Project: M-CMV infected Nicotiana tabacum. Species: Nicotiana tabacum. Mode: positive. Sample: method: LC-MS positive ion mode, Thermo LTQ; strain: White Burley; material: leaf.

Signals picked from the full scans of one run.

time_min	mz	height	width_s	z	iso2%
0.55	433.2	3.0e4	3	-	-
0.55	704.1	2.6e4	8	-	-
0.55	497.9	2.6e4	3	-	-
0.55	187.8	2.5e4	3	-	-
0.55	519.1	2.4e4	4	-	-
0.55	725.0	2.3e4	6	-	-
0.55	730.9	2.3e4	3	-	-
0.55	646.1	1.8e4	7	-	-
0.55	305.1	1.8e4	8	-	-
0.55	377.6	1.8e4	4	-	-
0.55	506.3	1.6e4	5	-	-
0.55	487.8	1.6e4	6	-	-
0.55	379.0	1.6e4	5	-	-
0.55	714.1	1.6e4	3	-	-
0.55	390.6	1.5e4	5	-	-
0.55	436.6	1.4e4	4	-	-
0.55	717.5	1.4e4	8	-	-
0.55	920.3	1.3e4	4	-	-
0.55	895.8	1.3e4	6	-	-
0.55	676.9	1.3e4	3	-	-
0.55	270.1	1.1e4	5	-	-
0.55	534.3	1.0e4	5	-	-
0.56	474.8	5.8e4	7	-	-
0.56	420.2	4.6e4	4	-	-
0.56	347.8	3.6e4	5	-	-
0.56	142.2	3.6e4	3	-	-
0.56	702.9	3.4e4	4	-	-
0.56	532.6	3.2e4	4	-	-
0.56	203.2	3.2e4	7	-	-
0.56	378.6	3.1e4	2	-	-
0.56	129.2	3.0e4	3	-	-
0.56	575.0	3.0e4	6	-	-
0.56	360.8	2.8e4	5	-	-
0.56	482.4	2.8e4	3	-	-
0.56	705.1	2.6e4	6	1	-
0.56	560.2	2.3e4	4	-	-
0.56	559.1	2.2e4	8	-	-
0.56	238.9	2.1e4	6	-	-
0.56	402.6	2.0e4	5	-	-
0.56	732.0	2.0e4	4	-	-
0.56	872.6	2.0e4	3	-	-
0.56	710.4	1.9e4	4	-	-
0.56	557.1	1.9e4	5	-	-
0.56	649.3	1.9e4	5	-	-
0.56	690.9	1.8e4	7	-	-
0.56	684.0	1.8e4	5	-	-
0.56	890.5	1.8e4	3	-	-
0.56	577.2	1.7e4	9	-	-
0.56	841.0	1.7e4	3	-	-
0.56	707.0	1.6e4	6	-	-
0.56	768.5	1.5e4	3	-	-
0.56	697.3	1.5e4	4	-	-
0.56	435.3	1.4e4	9	-	-
0.56	669.8	1.3e4	7	-	-
0.56	87.0	1.3e4	6	-	-
0.56	749.3	1.3e4	6	-	-
0.56	999.2	1.2e4	3	-	-
0.56	394.8	1.2e4	7	-	-
0.56	359.3	1.1e4	3	-	-
0.56	900.6	1.0e4	5	-	-
0.56	319.1	1.0e4	7	-	-
0.56	647.9	9.6e3	3	-	-
0.57	198.8	5.0e4	6	-	-
0.57	170.1	4.3e4	6	-	-
0.57	804.8	3.0e4	2	-	-
0.57	418.8	2.9e4	5	-	-
0.57	531.0	2.7e4	5	-	-
0.57	196.9	2.7e4	4	-	-
0.57	505.3	2.4e4	3	-	-
0.57	653.4	2.2e4	4	-	-
0.57	817.0	2.0e4	5	-	-
0.57	268.9	1.8e4	5	-	-
0.57	158.7	1.7e4	3	-	-
0.57	809.5	1.5e4	5	1	-
0.57	847.4	1.4e4	5	-	-
0.57	441.6	1.3e4	5	-	-
0.57	773.2	9.5e3	3	-	-
0.57	175.3	5.8e4	3	-	-
0.57	254.0	3.4e4	4	-	-
0.57	687.1	2.7e4	6	1	-
0.57	466.6	2.6e4	4	-	-
0.57	659.0	2.4e4	4	-	-
0.57	661.2	2.3e4	7	-	-
0.57	596.0	2.3e4	3	-	-
0.57	632.2	2.2e4	5	-	-
0.57	962.8	2.2e4	9	-	-
0.57	511.9	2.1e4	4	-	-
0.57	689.1	2.1e4	4	-	-
0.57	610.7	2.0e4	2	-	-
0.57	261.0	1.9e4	7	-	-
0.57	801.9	1.8e4	5	-	-
0.57	676.4	1.7e4	5	-	-
0.57	883.5	1.7e4	6	-	-
0.57	274.6	1.6e4	3	-	-
0.57	255.7	1.4e4	6	-	-
0.57	790.8	1.4e4	6	-	-
0.57	667.7	1.3e4	6	-	-
0.57	594.0	1.2e4	10	-	-
0.57	876.9	1.1e4	9	-	-
0.58	380.3	5.8e4	5	-	-
0.58	348.7	5.2e4	5	-	-
0.58	160.1	5.2e4	6	-	-
0.58	460.1	4.9e4	6	-	-
0.58	175.9	4.5e4	6	-	-
0.58	278.0	4.2e4	6	-	-
0.58	491.5	4.2e4	3	-	-
0.58	212.1	4.1e4	5	-	-
0.58	204.1	3.7e4	7	-	-
0.58	718.8	3.4e4	6	-	-
0.58	266.5	3.2e4	3	-	-
0.58	765.8	3.1e4	4	-	-
0.58	161.0	2.7e4	6	-	-
0.58	591.0	2.7e4	8	-	-
0.58	683.1	2.7e4	3	-	-
0.58	230.9	2.7e4	6	-	-
0.58	604.6	2.5e4	5	-	-
0.58	427.2	2.5e4	3	-	-
0.58	237.9	2.4e4	6	-	-
0.58	558.4	2.4e4	8	-	-
0.58	969.2	2.3e4	3	-	-
0.58	906.8	2.3e4	2	-	-
0.58	428.0	2.3e4	2	-	-
0.58	255.1	2.3e4	4	-	-
0.58	581.7	2.3e4	3	-	-
0.58	189.9	2.1e4	4	-	-
0.58	366.3	2.0e4	7	-	-
0.58	538.7	1.9e4	6	-	-
0.58	827.8	1.9e4	5	-	-
0.58	418.2	1.9e4	5	-	-
0.58	484.9	1.9e4	3	-	-
0.58	854.9	1.8e4	5	-	-
0.58	288.9	1.8e4	4	-	-
0.58	412.3	1.7e4	3	-	-
0.58	711.9	1.6e4	4	-	-
0.58	640.0	1.6e4	6	-	-
0.58	849.4	1.5e4	4	-	-
0.58	777.6	1.5e4	5	-	-
0.58	415.1	1.5e4	6	-	-
0.58	352.0	1.4e4	3	-	-
0.58	921.5	1.3e4	5	-	-
0.58	673.2	1.2e4	5	-	-
0.58	214.3	1.2e4	3	-	-
0.58	557.9	1.1e4	5	-	-
0.58	764.4	1.1e4	4	-	-
0.59	346.5	4.3e4	7	-	-
0.59	232.2	3.2e4	4	-	-
0.59	540.0	3.1e4	3	-	-
0.59	533.1	3.1e4	3	-	-
0.59	761.9	3.1e4	4	-	-
0.59	380.7	3.1e4	2	-	-
0.59	440.3	2.8e4	2	-	-
0.59	416.2	2.7e4	6	-	-
0.59	490.7	2.6e4	5	-	-
0.59	532.1	2.6e4	6	-	-
0.59	675.3	2.2e4	6	-	-
0.59	306.7	2.2e4	2	-	-
0.59	662.2	2.1e4	6	-	-
0.59	408.2	1.9e4	6	-	-
0.59	796.3	1.7e4	8	1	-
0.59	525.6	1.6e4	4	-	-
0.59	400.9	1.6e4	5	-	-
0.59	627.2	1.5e4	6	-	-
0.59	413.3	1.5e4	3	-	-
0.59	504.6	1.4e4	3	-	-
0.59	912.8	1.4e4	5	-	-
0.59	638.7	1.4e4	5	-	-
0.59	393.8	1.2e4	2	-	-
0.59	296.2	1.2e4	3	-	-
0.59	671.0	1.2e4	4	-	-
0.59	226.7	1.0e4	3	-	-
0.59	244.9	9.8e3	7	-	-
0.60	429.1	2.6e4	2	-	-
0.60	503.9	2.5e4	6	-	-
0.60	444.1	2.0e4	7	-	-
0.60	997.7	2.0e4	3	-	-
0.60	712.8	1.9e4	2	-	-
0.60	446.4	1.8e4	4	-	-
0.60	431.6	1.7e4	7	-	-
0.60	660.0	1.6e4	2	-	-
0.60	666.9	1.6e4	6	-	-
0.60	404.3	1.5e4	4	-	-
0.60	770.2	1.4e4	3	-	-
0.60	246.2	1.4e4	7	-	-
0.60	834.0	1.3e4	4	-	-
0.60	856.6	1.3e4	3	-	-
0.60	519.9	1.3e4	3	-	-
0.60	481.3	1.3e4	4	-	-
0.60	867.7	1.3e4	4	-	-
0.60	988.2	1.2e4	4	-	-
0.60	365.8	1.2e4	4	-	-
0.60	411.8	1.0e4	5	-	-
0.60	803.1	1.0e4	2	-	-
0.60	703.0	3.0e4	4	-	-
0.60	467.9	2.4e4	3	-	-
0.60	430.7	2.1e4	6	-	-
0.60	718.5	1.8e4	3	-	-
0.60	993.7	1.5e4	5	-	-
0.60	996.7	1.3e4	6	-	-
0.60	814.7	1.3e4	4	-	-
0.60	759.0	1.3e4	5	-	-
0.60	945.6	1.3e4	3	-	-
0.60	555.1	1.3e4	2	-	-
0.60	875.9	1.2e4	4	-	-
0.60	570.4	1.1e4	6	-	-
0.60	200.5	1.0e4	3	-	-
0.60	562.0	1.0e4	3	-	-
0.60	929.5	1.0e4	4	-	-
0.60	650.2	9.7e3	4	-	-
0.60	300.1	9.5e3	5	-	-
0.61	788.9	2.2e4	3	-	-
0.61	434.8	2.0e4	6	-	-
0.61	825.7	1.7e4	5	-	-
0.61	480.7	1.6e4	2	-	-
0.61	431.1	1.6e4	6	-	-
0.61	746.7	1.5e4	5	-	-
0.61	498.9	1.5e4	5	-	-
0.61	840.7	1.4e4	3	-	-
0.61	834.9	1.3e4	5	-	-
0.61	916.7	1.1e4	6	-	-
0.61	886.8	1.1e4	3	-	-
0.62	317.2	5.2e4	4	1	-
0.62	710.9	2.5e4	3	-	-
0.62	467.2	2.2e4	5	-	-
0.62	453.0	2.1e4	3	-	-
0.62	351.0	2.1e4	2	-	-
0.62	604.9	1.7e4	3	-	-
0.62	833.1	1.6e4	8	-	-
0.62	680.9	1.6e4	6	-	-
0.62	922.6	1.4e4	3	-	-
0.62	554.1	1.3e4	4	-	-
0.62	897.6	1.1e4	3	-	-
0.62	552.9	1.0e4	5	-	-
0.62	930.8	1.0e4	3	-	-
0.62	299.0	3.7e4	3	-	-
0.62	550.9	3.2e4	2	-	-
0.62	323.0	3.1e4	2	-	-
0.62	300.8	2.9e4	3	-	-
0.62	382.9	2.8e4	1	-	-
0.62	580.9	2.1e4	3	-	-
0.62	497.0	2.0e4	6	-	-
0.62	664.8	2.0e4	4	1	-
0.62	564.7	1.7e4	3	-	-
0.63	84.9	5.9e4	4	-	-
0.63	460.9	5.5e4	3	-	-
0.63	426.8	3.8e4	3	-	-
0.63	756.6	3.5e4	3	-	-
0.63	628.8	3.0e4	2	1	-
0.63	422.8	2.7e4	2	-	-
0.63	490.9	2.6e4	2	-	-
0.63	846.6	2.2e4	2	-	-
0.63	548.8	2.1e4	2	-	-
0.63	494.9	1.8e4	2	-	-
0.63	730.6	1.8e4	3	-	-
0.63	557.1	1.8e4	3	-	-
0.63	708.8	1.6e4	3	-	-
0.63	696.4	1.6e4	7	-	-
0.63	802.7	1.5e4	2	-	-
0.63	908.7	1.5e4	2	-	-
0.63	726.8	1.4e4	3	-	-
0.63	640.8	1.4e4	3	-	-
0.63	924.6	1.3e4	2	-	-
0.63	808.2	1.3e4	3	-	-
0.63	464.9	1.2e4	3	-	-
0.63	772.6	1.2e4	2	-	-
0.63	521.0	1.2e4	4	-	-
0.63	969.6	1.2e4	4	-	-
0.63	462.8	1.1e4	2	-	-
0.64	275.0	5.8e4	2	-	-
0.64	450.9	5.8e4	3	-	-
0.64	526.8	5.7e4	2	1	-
0.64	191.0	5.6e4	2	-	-
0.64	616.6	5.5e4	1	-	-
0.64	442.9	4.2e4	2	-	-
0.64	610.6	4.0e4	2	-	-
0.64	618.7	3.9e4	3	-	-
0.64	786.6	3.6e4	1	-	-
0.64	536.8	3.2e4	2	-	-
0.64	684.7	3.0e4	3	-	-
0.64	342.8	2.9e4	3	-	-
0.64	594.7	2.7e4	2	-	-
0.64	784.4	2.6e4	5	-	-
0.64	870.0	2.6e4	2	-	-
0.64	284.9	2.5e4	4	-	-
0.64	680.5	2.5e4	2	-	-
0.64	602.9	2.5e4	3	-	-
0.64	506.9	2.5e4	2	-	-
0.64	758.5	2.4e4	3	-	-
0.64	674.7	2.4e4	2	-	-
0.64	259.0	2.4e4	3	-	-
0.64	764.8	2.2e4	3	-	-
0.64	748.5	2.1e4	6	-	-
0.64	368.9	2.0e4	3	-	-
0.64	770.7	2.0e4	2	-	-
0.64	954.4	1.9e4	2	-	-
0.64	794.7	1.9e4	3	-	-
0.64	900.6	1.8e4	2	-	-
0.64	836.6	1.8e4	2	-	-
0.64	584.9	1.8e4	4	-	-
0.64	862.6	1.7e4	3	-	-
0.64	816.5	1.7e4	2	-	-
0.64	752.9	1.7e4	4	-	-
0.64	810.7	1.7e4	3	-	-
0.64	824.7	1.6e4	2	-	-
0.64	612.7	1.6e4	2	-	-
0.64	410.9	1.6e4	6	-	-
0.64	277.0	1.6e4	2	-	-
0.64	678.6	1.6e4	3	-	-
0.64	736.7	1.5e4	2	-	-
0.64	508.9	1.5e4	3	-	-
0.64	109.0	1.5e4	3	-	-
0.64	844.5	1.3e4	2	-	-
0.64	956.6	1.3e4	3	-	-
0.64	942.5	1.3e4	3	-	-
0.64	914.7	1.3e4	2	-	-
0.64	935.2	1.2e4	3	1	-
0.64	630.7	1.2e4	5	-	-
0.64	642.1	1.2e4	3	-	-
0.64	785.8	1.2e4	3	-	-
0.64	926.5	1.1e4	2	-	-
0.64	851.9	1.1e4	5	-	-
0.64	992.5	9.9e3	2	-	-
0.64	703.7	9.8e3	2	-	-
0.64	791.8	9.5e3	5	-	-
0.64	608.6	5.2e4	1	-	-
0.64	356.9	5.1e4	2	-	-
0.64	272.9	5.0e4	2	-	-
0.64	270.9	4.9e4	1	-	-
0.64	606.6	4.6e4	2	-	-
0.64	264.9	4.4e4	2	-	-
0.64	516.7	4.2e4	2	-	-
0.64	514.8	3.9e4	2	-	-
0.64	432.8	3.2e4	2	-	-
0.64	518.9	3.0e4	3	-	-
0.64	592.7	2.7e4	1	-	-
0.64	766.6	2.6e4	1	-	-
0.64	768.6	2.6e4	2	-	-
0.64	676.7	2.4e4	2	-	-
0.64	734.5	2.3e4	9	1	-
0.64	778.7	2.2e4	3	-	-
0.64	754.4	2.2e4	2	-	-
0.64	249.1	1.9e4	2	-	-
0.64	662.7	1.9e4	2	-	-
0.64	842.6	1.7e4	2	-	-
0.64	344.9	1.7e4	2	-	-
0.64	970.6	1.6e4	6	-	-
0.64	267.0	1.6e4	3	-	-
0.64	500.9	1.6e4	6	-	-
0.64	688.7	1.6e4	2	-	-
0.64	812.6	1.5e4	2	-	-
0.64	974.6	1.4e4	5	-	-
0.64	745.5	1.3e4	2	-	-
0.64	671.5	1.2e4	3	-	-
0.64	570.0	1.1e4	2	-	-
0.64	627.7	1.0e4	2	-	-
0.64	932.8	1.0e4	5	-	-
0.64	570.9	9.8e3	3	-	-
0.64	487.0	9.7e3	2	-	-
0.64	893.5	9.6e3	3	-	-
0.65	223.2	5.0e4	2	1	-
0.65	325.4	3.9e4	2	-	-
0.65	172.1	3.3e4	3	-	-
0.65	173.1	2.1e4	2	-	-
0.65	324.1	1.3e4	3	-	-
0.65	234.4	1.1e4	2	-	-
0.66	213.1	2.7e4	2	-	-
0.67	185.1	3.9e4	28	-	-
0.67	321.0	3.1e4	2	1	-
0.67	277.3	1.9e4	2	-	-
0.68	89.0	4.5e4	10	-	-
0.68	101.0	4.1e4	31	-	-
0.68	306.5	1.3e4	2	-	-
0.68	337.4	1.0e4	2	-	-
0.68	375.1	3.6e4	2	-	-
0.68	290.9	3.0e4	2	-	-
0.68	355.4	2.9e4	2	-	-
0.68	334.9	2.2e4	2	1	-
0.68	307.2	2.1e4	2	1	-
0.69	265.3	5.0e4	2	1	-
0.69	367.2	4.4e4	2	-	-
0.69	331.4	3.8e4	2	-	-
0.69	186.1	3.2e4	29	-	-
0.69	349.2	3.0e4	2	-	-
0.69	368.2	2.2e4	2	-	-
0.69	326.0	2.0e4	2	-	-
0.69	334.2	1.6e4	2	-	-
0.69	296.2	1.6e4	3	-	-
0.69	300.0	1.1e4	3	1	-
0.69	327.9	9.5e3	1	-	-
0.70	177.1	5.2e4	2	1	-
0.70	97.0	4.3e4	3	-	-
0.70	203.1	4.1e4	5	-	-
0.70	360.2	4.0e4	5	1	-
0.70	194.3	3.9e4	3	-	-
0.70	141.1	3.5e4	2	1	-
0.70	258.2	2.2e4	2	1	17
0.70	114.1	1.9e4	2	-	-
0.70	252.1	1.4e4	2	-	-
0.70	275.3	1.2e4	2	-	-
0.70	392.2	1.2e4	3	-	-
0.70	289.1	1.2e4	3	-	-
